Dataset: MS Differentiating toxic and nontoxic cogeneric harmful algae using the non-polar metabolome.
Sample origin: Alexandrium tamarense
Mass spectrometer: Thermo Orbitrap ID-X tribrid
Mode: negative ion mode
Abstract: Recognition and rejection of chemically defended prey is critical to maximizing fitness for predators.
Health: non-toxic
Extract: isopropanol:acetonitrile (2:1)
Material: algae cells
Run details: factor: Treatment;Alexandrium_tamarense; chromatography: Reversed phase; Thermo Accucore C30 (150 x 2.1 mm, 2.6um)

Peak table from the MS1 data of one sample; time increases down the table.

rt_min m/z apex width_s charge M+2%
6.58 961.715 9.3e4 3 1 -
6.58 254.987 8.0e4 16 - -
6.58 727.039 7.7e4 22 - -
6.58 1020.607 7.5e4 3 - -
6.60 529.031 7.9e4 28 - -
6.60 495.029 7.8e4 36 - -
6.60 1191.734 7.2e4 3 - -
6.61 955.581 1.1e5 4 1 -
6.62 1025.697 1.7e5 3 1 -
6.62 943.464 1.5e5 5 1 40
6.62 1039.603 1.1e5 4 1 -
6.62 1324.766 1.1e5 3 1 -
6.62 445.012 7.2e4 27 - -
6.63 1061.451 3.5e5 3 1 94
6.63 1023.715 3.0e5 3 1 -
6.63 159.975 2.3e5 3 - -
6.63 930.705 1.8e5 3 1 -
6.63 1025.587 1.5e5 4 1 -
6.63 1240.920 1.5e5 3 1 -
6.63 1051.709 8.7e4 4 - -
6.63 431.016 7.8e4 6 - -
6.63 429.037 7.2e4 13 - -
6.63 1175.745 3.8e5 3 1 32
6.63 969.524 3.3e5 4 1 26
6.63 1028.569 2.6e5 2 2 -
6.63 987.490 1.5e5 5 1 -
6.63 1155.736 1.2e5 2 1 -
6.63 737.594 1.2e5 4 - -
6.63 1270.812 1.0e5 4 - -
6.63 495.479 8.8e4 6 - -
6.63 844.595 8.7e4 11 - -
6.63 1359.879 8.1e4 3 1 -
6.63 685.562 7.4e4 3 - -
6.63 1086.648 7.2e4 3 - -
6.63 1483.942 7.1e4 8 1 -
6.64 170.833 4.1e5 3 - -
6.64 674.886 3.8e5 3 2 -
6.64 1169.919 3.5e5 3 1 33
6.64 953.529 2.5e5 3 1 -
6.64 1437.887 2.5e5 3 1 35
6.64 1294.909 2.5e5 3 1 44
6.64 983.540 2.2e5 4 1 -
6.64 172.830 2.2e5 3 - -
6.64 168.836 2.1e5 3 - -
6.64 1451.901 1.4e5 3 1 -
6.64 1269.825 1.4e5 4 - -
6.64 1197.526 1.3e5 3 1 -
6.64 231.932 1.3e5 7 - -
6.64 713.557 1.0e5 2 - -
6.64 1244.893 8.8e4 3 - -
6.64 172.832 8.4e4 3 - -
6.64 399.009 8.2e4 8 - -
6.64 467.448 7.9e4 16 - -
6.64 1604.902 7.9e4 3 1 -
6.65 879.492 1.3e5 2 - -
6.65 1091.480 1.2e5 2 1 -
6.65 1281.832 1.1e5 4 1 -
6.65 1089.481 1.0e5 3 1 -
6.65 155.011 1.0e5 4 - -
6.65 704.583 9.8e4 3 - -
6.66 1079.714 3.3e5 3 1 -
6.66 1029.537 1.4e5 4 1 -
6.66 1028.606 9.3e4 2 - -
6.67 431.016 7.2e4 3 - -
6.68 449.007 7.4e4 24 - -
6.69 1211.689 1.8e5 4 - -
6.69 242.987 1.2e5 9 - -
6.69 499.020 8.0e4 27 - -
6.70 1469.367 3.9e5 2 1 -
6.70 975.681 2.5e5 3 1 -
6.70 799.646 1.4e5 4 1 -
6.70 1049.731 1.3e5 4 1 -
6.70 1477.832 8.4e4 3 - -
6.70 317.004 7.8e4 21 - -
6.70 415.021 7.6e4 38 - -
6.71 1319.842 2.4e5 3 1 -
6.71 1987.436 2.2e5 2 1 -
6.71 973.736 1.3e5 3 1 -
6.71 1335.878 1.1e5 4 - -
6.72 1092.696 1.3e5 6 - -
6.73 946.692 4.3e5 4 1 28
6.73 1182.826 2.6e5 3 1 31
6.74 705.576 3.3e5 3 1 -
6.74 1021.736 1.0e5 3 1 -
6.74 1936.430 9.9e4 3 1 75
6.74 627.560 7.3e4 3 - -
6.75 1045.804 1.9e5 5 1 30
6.75 797.609 1.6e5 4 1 -
6.75 1003.713 3.0e5 4 1 26
6.75 903.636 1.6e5 4 1 -
6.75 856.689 1.3e5 4 1 -
6.75 801.662 1.0e5 3 - -
6.75 335.013 7.3e4 27 - -
6.76 720.371 3.1e5 3 1 -
6.76 1988.474 1.1e5 2 - -
6.76 1093.699 8.9e4 4 - -
6.77 1409.895 4.1e5 3 1 36
6.77 1245.826 2.6e5 4 1 39
6.77 1143.734 2.3e5 3 1 29
6.77 1145.795 8.7e4 2 1 -
